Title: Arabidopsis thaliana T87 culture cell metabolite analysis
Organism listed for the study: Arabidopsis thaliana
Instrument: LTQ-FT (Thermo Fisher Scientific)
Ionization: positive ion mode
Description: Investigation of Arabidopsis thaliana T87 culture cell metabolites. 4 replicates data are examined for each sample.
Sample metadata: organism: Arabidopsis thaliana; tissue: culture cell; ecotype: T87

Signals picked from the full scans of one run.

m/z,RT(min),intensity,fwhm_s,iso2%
322.106,12.55,6.4e3,6,-
271.187,12.56,1.2e4,8,-
391.284,12.56,1.1e4,13,-
223.458,12.56,6.6e3,13,-
297.039,12.56,4.8e3,7,-
252.216,12.58,1.9e4,9,-
953.433,12.58,6.6e3,8,-
393.034,12.59,1.4e4,9,-
271.188,12.59,8.2e3,12,-
316.034,12.59,7.0e3,13,-
360.150,12.63,9.0e3,23,-
267.236,12.63,5.2e3,8,-
328.125,12.66,3.1e4,6,-
241.154,12.67,1.2e4,9,-
295.268,12.67,9.1e3,5,-
266.232,12.70,3.5e4,52,-
436.342,12.70,9.4e3,22,-
391.285,12.72,1.1e4,23,-
252.218,12.72,8.5e3,22,-
207.159,12.73,5.7e3,11,-
268.104,12.77,1.4e4,8,-
271.188,12.78,1.4e4,13,-
241.155,12.78,7.7e3,4,-
207.159,12.80,8.1e3,16,-
224.185,12.80,8.0e3,8,-
294.265,12.83,2.7e4,6,-
953.418,12.84,7.8e3,12,-
531.314,12.86,1.1e4,5,-
297.039,12.88,8.9e3,10,-
316.034,12.88,8.3e3,7,-
380.301,12.89,2.0e4,10,-
393.035,12.89,1.3e4,7,-
241.154,12.95,8.3e3,7,-
223.460,12.95,7.2e3,22,-
223.462,12.97,7.6e3,10,-
252.216,13.01,1.7e4,18,-
295.267,13.01,1.0e4,13,-
249.206,13.04,4.3e4,36,-
271.188,13.06,1.4e4,8,-
271.188,13.09,1.5e4,19,-
